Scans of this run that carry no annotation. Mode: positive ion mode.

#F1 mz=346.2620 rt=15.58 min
109.0140:4 117.0606:1 136.0253:3 148.0274:2 149.0327:46 150.0398:5 151.0303:2 162.0412:27 163.0458:3 176.0557:2 204.0951:1 246.1410:1 346.2629:100

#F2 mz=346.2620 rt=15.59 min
109.0158:1 117.0564:1 136.0245:3 148.0255:3 149.0338:42 150.0381:8 151.0297:2 162.0417:24 163.0460:2 176.0571:2 211.0111:2 232.1172:1 346.2636:100

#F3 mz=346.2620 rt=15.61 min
108.0069:1 109.0133:3 117.0605:2 136.0271:2 148.0296:3 149.0326:45 150.0420:12 151.0258:1 151.0440:1 162.0401:20 163.0460:3 164.0402:1 176.0552:2 176.0849:1 210.0114:1 211.0046:1 268.0711:2 346.2638:100

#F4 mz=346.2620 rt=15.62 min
93.0749:1 95.0904:1 109.0133:3 121.0066:1 136.0189:1 136.0261:1 136.0342:2 137.0277:1 148.0266:3 149.0338:36 150.0201:3 150.0409:8 151.0264:1 162.0424:17 163.0486:4 164.0368:2 176.0671:1 205.0848:1 210.0131:1 211.0113:1 274.1624:1 346.2628:100

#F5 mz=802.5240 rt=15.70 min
588.3462:18 589.3502:7 590.3459:7 600.3452:13 601.3526:4 602.3464:5 634.3344:100 635.3384:37 636.3345:43 637.3347:5

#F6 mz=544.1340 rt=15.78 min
543.1296:100 544.1301:65

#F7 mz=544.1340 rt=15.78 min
543.1303:100 544.1298:62

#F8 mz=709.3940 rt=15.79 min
107.0938:20 130.0564:22 187.0407:20 200.0630:63 267.1058:100 276.0788:19 293.0525:20 334.1551:21 340.6702:21 362.1831:26 409.2586:23 440.2356:20 441.2404:24 472.2318:23 483.3824:29 496.3992:22 528.2217:21 540.1779:46 557.7805:26 602.3299:32 616.8187:28 617.8464:22

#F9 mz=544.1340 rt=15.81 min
543.1297:100 544.1309:61

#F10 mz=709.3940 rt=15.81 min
116.0585:39 119.0497:89 132.0870:38 133.0994:45 153.0962:41 191.1835:41 214.9230:100 278.1061:44 296.1128:48 298.1233:39 335.1801:88 432.2029:36 456.3472:64 469.3005:42 470.3030:44 485.2990:42 492.2663:38 494.2779:41 506.2083:36 512.3831:47 547.2679:41 633.3331:36

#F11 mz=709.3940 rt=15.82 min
192.1315:45 200.0737:36 213.0232:59 238.2285:42 250.9660:41 254.0664:36 283.2693:42 288.1999:36 331.1370:59 349.1437:36 375.1256:38 384.1757:50 453.3130:56 467.1683:39 474.3073:38 485.3059:100 505.2909:65 526.2722:41 528.2879:61 575.3123:38 663.5161:44 681.4527:58

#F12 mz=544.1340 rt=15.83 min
543.1297:100 544.1297:60

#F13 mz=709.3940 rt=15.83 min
88.0805:38 117.0500:53 135.1187:32 238.0547:40 275.0982:77 278.0904:60 284.2682:34 469.2522:27 472.3069:36 472.3263:58 487.6702:53 494.2884:54 505.3022:41 507.2525:100 517.2872:27 544.2615:26 569.4095:32 611.3368:28 624.8662:34 625.8250:27 637.6609:65 646.4391:27

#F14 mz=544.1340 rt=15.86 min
543.1307:100 544.1307:62

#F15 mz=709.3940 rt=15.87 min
109.1006:45 128.1456:42 134.0014:47 172.1134:38 223.0758:39 263.2430:41 266.0880:49 283.2798:41 318.1128:39 347.1030:100 355.0777:41 437.8383:39 476.4197:53 482.2927:90 507.2204:39 543.3918:37 601.8240:59 617.1592:41 617.3391:55 623.7800:47 625.8611:96 707.5756:39

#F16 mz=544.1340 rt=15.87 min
543.1305:100 544.1301:62

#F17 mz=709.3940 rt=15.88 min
145.1095:43 165.1671:30 219.2194:29 245.1084:100 266.2838:40 267.0017:41 274.1804:28 279.0980:53 285.0417:36 323.0733:30 338.1284:29 360.1901:57 389.2205:29 442.2548:32 456.3560:28 481.2885:32 487.1368:28 575.4857:57 600.3215:29 601.3259:29 617.3667:30 640.3538:31

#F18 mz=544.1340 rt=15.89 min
543.1290:100 544.1300:57

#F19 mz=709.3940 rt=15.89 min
95.0572:35 183.0294:35 201.0647:65 207.0398:35 211.1128:36 225.0435:100 234.2179:40 235.0539:38 259.0289:49 278.8869:42 285.2676:41 311.0813:41 339.3400:41 440.2574:38 455.3573:53 483.0656:42 485.3186:43 492.2752:38 493.2603:48 578.4058:58 643.5441:35 677.4816:42

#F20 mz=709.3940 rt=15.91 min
149.1310:46 157.0738:52 185.0275:48 203.0973:46 243.0210:56 247.0387:46 250.0701:46 281.0544:46 281.0829:63 302.0462:46 323.2151:78 380.1407:62 457.2726:46 469.2847:62 483.2918:46 494.2900:97 495.2726:49 514.1289:54 518.9599:63 523.7894:48 544.2516:68 599.8380:100

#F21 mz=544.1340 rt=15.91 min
263.0180:2 530.0759:2 542.4169:1 544.1309:100

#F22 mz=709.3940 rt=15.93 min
107.0883:44 173.1282:43 176.1112:65 259.0201:44 274.1387:49 302.8651:47 318.1176:43 320.0428:62 369.3918:62 371.1541:91 374.3100:46 384.7872:100 399.1962:49 436.2041:43 464.5474:44 481.2615:73 482.2903:40 488.3177:47 503.9930:47 509.7419:69 540.2886:81 633.8233:69

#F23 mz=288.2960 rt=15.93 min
68.0479:8 69.0722:6 70.0698:59 85.1042:14 88.0793:100 89.0835:6 102.0974:16 106.0894:54 107.0795:14 107.0943:5 121.0990:5 121.9206:5 131.0599:5 145.0290:5 191.0955:6 244.2632:6 248.9915:18 249.9942:6 250.9802:12 270.2650:11 270.2778:7 288.2920:55

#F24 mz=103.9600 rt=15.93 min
65.0422:28 77.0430:18 79.0609:17 80.0578:18 89.0467:18 92.0519:100

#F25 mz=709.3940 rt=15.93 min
95.0920:51 111.0402:84 140.1455:58 141.0749:49 201.0726:51 202.0576:97 220.0281:77 226.0481:100 267.1137:79 328.9448:58 334.3589:56 355.0647:63 417.1586:63 453.3451:91 471.3088:91 482.2875:82 518.4105:51 542.2898:60 550.7411:53 633.8175:58 664.5223:53 674.4818:56

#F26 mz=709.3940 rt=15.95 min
91.0625:67 119.0888:38 128.1402:48 135.1212:36 171.0805:48 210.1199:73 230.2630:42 236.0662:38 281.1134:75 288.2956:38 298.0659:65 400.9996:46 471.3210:77 473.3106:74 481.2763:44 482.2925:73 495.2384:62 496.3878:46 508.2175:65 560.8439:100 588.4155:41 692.5522:48

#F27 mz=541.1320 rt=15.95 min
540.3715:1 541.1304:100 541.2081:1 541.3043:1

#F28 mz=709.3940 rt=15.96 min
65.0450:19 83.0910:16 112.0447:17 123.1125:20 238.0873:24 241.2445:14 281.0819:16 313.2788:24 327.9626:14 363.2294:16 430.2672:14 430.3385:17 431.7912:14 463.2449:14 471.2964:100 480.2887:14 494.2696:26 527.4369:16 528.2615:21 602.2922:19 624.3583:15 631.5005:26

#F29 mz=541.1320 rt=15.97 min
540.4135:1 541.1308:100 541.2028:1 541.3730:2

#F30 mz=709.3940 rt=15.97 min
157.9906:25 266.0615:33 277.1234:27 284.0587:34 332.1402:47 333.1579:48 363.2271:27 433.6558:26 441.2283:26 455.3322:72 471.3139:29 473.0323:28 474.3753:35 482.2828:45 496.2896:30 518.3354:35 526.2524:53 528.9013:100 541.1332:30 586.2797:28 618.3341:33 620.8226:38

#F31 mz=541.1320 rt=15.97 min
202.0620:1 541.1304:100

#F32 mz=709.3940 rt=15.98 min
118.9792:26 200.0613:100 201.0594:29 210.0339:25 225.0579:30 250.9774:32 252.0854:54 296.2945:31 306.1293:24 319.1563:24 336.2035:34 369.2648:36 407.2837:25 416.2637:30 435.1986:27 455.3355:62 466.7361:49 480.2759:30 503.3129:35 561.4092:32 575.3738:26 649.4432:31

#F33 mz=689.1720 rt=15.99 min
689.1685:100 689.4943:1

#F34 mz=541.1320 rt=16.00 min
143.9862:1 147.0739:1 202.0648:1 306.3319:1 314.1405:1 529.3333:1 541.1296:100

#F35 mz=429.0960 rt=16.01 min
73.0500:8 93.0694:7 107.0881:3 119.0851:5 147.0693:18 148.0164:3 149.0463:13 159.0105:6 161.0266:11 171.0084:6 173.0283:5 213.0751:35 214.0788:19 215.0742:100 216.0725:8 225.0571:6 225.0814:3 227.0601:5 227.0792:6 260.0672:3 324.9903:7 341.0245:4

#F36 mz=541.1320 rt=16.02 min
172.1357:1 197.1344:1 213.0565:1 223.0515:2 274.1426:1 426.2048:1 541.1297:100

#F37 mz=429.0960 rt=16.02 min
73.0514:11 79.0524:4 93.0727:4 95.0875:8 107.0881:6 147.0677:16 149.0500:10 157.0107:7 159.0236:8 161.0240:18 171.0151:4 173.0272:9 213.0762:30 214.0780:27 215.0745:100 216.0779:10 226.0641:5 226.0898:5 227.0735:19 228.0782:8 260.0656:6 324.9924:10

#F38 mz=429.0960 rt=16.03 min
73.0495:14 79.0563:7 91.0558:4 107.0865:7 130.9785:3 132.9949:4 147.0704:21 149.0485:10 156.9907:6 159.0065:3 159.0295:4 161.0263:8 173.0208:3 213.0740:51 214.0788:19 215.0733:100 216.0766:11 225.0638:7 227.0754:27 228.0829:4 261.0554:13 324.9954:9

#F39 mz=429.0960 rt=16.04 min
73.0491:7 105.0732:7 107.0874:4 147.0678:12 149.0491:8 149.0626:4 157.0101:3 159.0235:8 160.0096:3 161.0291:7 171.0125:4 172.0132:4 173.0227:7 213.0741:29 214.0821:21 215.0725:100 216.0775:11 225.0779:10 226.0698:4 227.0759:21 261.0599:11 324.9881:7

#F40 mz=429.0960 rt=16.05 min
73.0510:12 93.0707:4 107.0913:9 118.9994:10 121.1010:5 147.0066:4 147.0688:15 149.0473:13 156.9932:9 161.0216:6 173.0275:4 191.0357:4 213.0732:23 214.0796:20 215.0732:100 216.0778:7 226.0745:9 227.0709:16 260.0425:5 261.0641:11 324.9896:8 352.1782:4

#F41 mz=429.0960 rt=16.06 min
73.0491:16 93.0779:3 147.0707:28 148.0698:5 149.0395:3 149.0452:7 149.0549:7 159.0315:4 161.0326:4 171.0208:3 173.0247:9 191.0022:4 213.0762:26 214.0771:20 215.0736:100 216.0758:11 219.0128:3 225.0743:7 227.0739:10 261.0562:4 324.9967:10 341.0224:8

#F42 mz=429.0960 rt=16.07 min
73.0512:13 107.0893:6 118.9800:5 147.0723:21 148.0730:9 149.0483:16 149.0702:5 150.0510:7 159.0169:8 161.0245:11 173.0311:6 207.0353:7 213.0749:12 214.0809:18 215.0741:100 216.0806:11 225.0776:6 226.0826:5 227.0726:22 261.0615:7 324.9904:13 326.9907:6

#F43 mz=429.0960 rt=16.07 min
73.0498:13 79.0546:8 95.0912:6 105.0747:9 107.0885:6 145.0071:6 147.0660:19 147.0762:5 149.0505:14 159.0150:10 171.0298:7 171.1275:5 191.0049:5 207.0357:11 213.0748:23 214.0817:12 215.0734:100 216.0774:10 226.0786:8 227.0727:11 261.0645:7 324.9953:7

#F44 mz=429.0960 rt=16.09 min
73.0528:6 91.0589:5 119.0787:5 147.0689:22 149.0442:7 149.0544:10 156.9910:5 157.0092:8 159.0084:7 161.0263:10 171.0085:7 173.0224:9 207.0345:5 213.0777:18 214.0818:21 215.0722:100 216.0758:13 225.0748:5 227.0738:18 228.0772:5 261.0582:7 324.9903:15

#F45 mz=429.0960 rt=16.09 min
73.0474:17 81.0732:5 107.0851:11 147.0661:16 148.0690:5 149.0476:29 156.9917:8 157.9851:7 159.0061:6 160.0210:5 173.0283:5 207.0414:5 213.0742:35 214.0818:13 215.0740:100 216.0773:9 225.0748:13 227.0728:30 228.0763:9 261.0613:8 324.9942:7 325.9871:5

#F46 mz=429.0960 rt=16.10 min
97.1003:5 107.0898:8 147.0690:27 147.1225:9 148.0732:6 149.0493:16 149.1439:6 161.0283:7 173.0247:9 207.0392:8 213.0550:7 213.0749:26 214.0747:10 215.0738:100 216.0767:7 225.0767:12 226.0766:6 227.0762:16 243.9251:5 261.0586:9 324.9928:6 327.9825:6

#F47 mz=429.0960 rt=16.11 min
73.0504:21 91.0551:5 95.0916:8 121.1020:5 147.0679:33 149.0488:12 149.0719:5 161.0316:7 171.0097:6 173.0268:6 207.0359:6 213.0761:17 214.0744:14 215.0737:100 216.0768:18 223.0332:5 225.0748:10 226.0707:8 227.0737:28 261.0639:13 324.9791:7 341.0361:6

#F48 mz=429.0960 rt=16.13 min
73.0509:29 95.0905:6 119.0869:4 130.9819:6 147.0703:23 149.0477:15 157.0097:4 159.0102:6 161.0226:16 173.0273:18 207.0338:16 213.0748:24 214.0803:8 215.0734:100 216.0706:6 216.0810:7 227.0764:19 228.0766:7 262.0620:4 324.9964:20 326.0007:9 341.0270:8

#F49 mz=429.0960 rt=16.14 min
73.0500:11 91.0572:5 93.0740:11 105.0685:10 105.0990:5 118.9696:5 144.9943:9 147.0680:42 160.0380:9 191.0006:9 213.0778:44 214.0766:17 215.0732:100 216.0914:5 225.0753:16 226.0786:7 227.0747:17 324.9958:11 326.0201:5 326.9996:5 341.0263:8 343.0126:5

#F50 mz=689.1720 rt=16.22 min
343.0286:1 632.3542:1 633.3396:1 634.3501:1 648.3697:2 650.3681:1 689.1700:100

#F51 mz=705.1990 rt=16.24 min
555.3519:1 705.2008:100

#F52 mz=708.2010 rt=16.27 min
124.0915:1 200.0690:6 239.1081:1 267.1234:1 302.0425:6 320.0618:1 362.1947:3 362.2530:1 418.2572:8 419.2581:1 474.3222:16 475.3160:2 482.2797:1 527.2479:1 528.2660:1 530.3955:3 531.3785:1 706.1992:4 708.2016:100

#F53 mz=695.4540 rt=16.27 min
224.0555:7 225.0577:2 277.0931:4 278.1017:4 279.1022:2 332.1472:3 386.1945:2 466.2638:2 481.2726:36 482.2785:10 483.2734:11 484.2784:2 493.2723:100 494.2793:32 495.2720:38 496.2786:6 527.2610:90 528.2651:31 529.2611:39 530.2632:7

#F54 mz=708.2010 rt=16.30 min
124.0914:2 132.0000:1 200.0662:8 239.1118:2 268.1299:1 302.0432:10 362.1912:3 370.1064:1 418.2530:5 419.2563:1 471.3191:1 474.3272:9 475.3286:3 481.2689:2 527.2650:1 530.3820:4 706.2114:2 708.1996:100

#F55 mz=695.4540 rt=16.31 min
223.0434:3 224.0552:6 225.0611:2 277.0934:4 278.1034:3 331.1316:2 332.1451:2 439.2269:2 481.2729:31 482.2804:8 483.2702:11 493.2731:100 494.2788:34 495.2732:35 496.2757:7 527.2613:80 528.2663:28 529.2603:39 530.2645:6

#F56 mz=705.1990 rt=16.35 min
527.2530:1 705.2007:100

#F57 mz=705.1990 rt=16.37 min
283.0668:1 391.1160:1 418.2496:1 440.2459:1 555.3603:1 557.3603:1 705.2022:100

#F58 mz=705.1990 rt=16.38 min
198.0390:1 203.1468:1 225.0690:1 238.0748:1 257.1345:1 308.2863:1 319.1440:1 462.8860:1 553.3464:1 555.3477:1 556.3495:1 597.3260:1 644.5884:1 705.2021:100

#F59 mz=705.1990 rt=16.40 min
103.0457:1 146.0125:1 195.0207:1 244.2683:1 384.1557:1 427.4139:1 450.2193:1 450.3108:1 474.2149:2 475.2172:1 477.7306:1 527.2659:2 528.2758:2 536.3317:1 553.3448:1 554.3635:1 555.3439:1 591.5157:1 602.3357:2 657.3419:1 686.6193:1 705.2026:100

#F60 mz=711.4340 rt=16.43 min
132.0039:2 199.0580:2 200.0665:28 201.0690:3 202.0659:7 239.1120:6 267.1205:3 268.1292:2 269.1256:1 301.0345:4 302.0421:38 303.0465:5 304.0413:10 305.0392:1 320.0532:2 335.1860:2 369.0981:2 370.1027:2 372.1031:1 437.1636:2 438.1670:2 711.4304:100

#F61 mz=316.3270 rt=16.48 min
57.0749:6 69.0717:3 70.0685:27 88.0797:64 89.0885:2 91.0575:3 97.9528:2 98.9715:3 102.0941:9 106.0904:63 107.0924:5 134.0872:3 150.0679:4 158.0394:3 189.1257:3 214.1254:2 231.1602:2 254.3121:3 298.3183:16 299.3258:3 310.3272:3 316.3276:100

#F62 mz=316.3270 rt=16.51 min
70.0692:15 71.0884:9 79.0558:2 85.1016:7 88.0785:100 89.0865:2 91.0599:3 102.0953:11 106.0896:50 107.0918:5 203.1241:3 213.1197:6 236.1159:3 254.2910:3 255.2967:3 272.2957:5 273.3102:4 298.3174:22 299.3226:4 300.3169:2 316.3270:76

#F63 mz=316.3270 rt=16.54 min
68.0622:5 70.0681:51 71.0895:11 72.0971:4 85.1007:6 88.0795:83 91.0564:7 102.0957:26 106.0899:71 119.0639:5 124.9668:5 136.0878:3 145.0875:5 237.1250:3 238.2631:3 244.1245:3 272.2895:4 272.3041:6 279.1487:4 298.3224:30 299.3085:7 316.3284:100

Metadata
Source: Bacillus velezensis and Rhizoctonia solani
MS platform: Xevo G2 Q-Tof
Study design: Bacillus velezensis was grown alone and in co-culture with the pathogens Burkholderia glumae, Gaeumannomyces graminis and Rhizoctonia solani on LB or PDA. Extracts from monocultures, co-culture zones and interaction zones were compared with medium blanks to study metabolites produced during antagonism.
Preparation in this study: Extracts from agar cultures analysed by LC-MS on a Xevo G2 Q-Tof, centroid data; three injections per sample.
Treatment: co-culture with R. solani
Setting: co-culture zone, B. velezensis side
Data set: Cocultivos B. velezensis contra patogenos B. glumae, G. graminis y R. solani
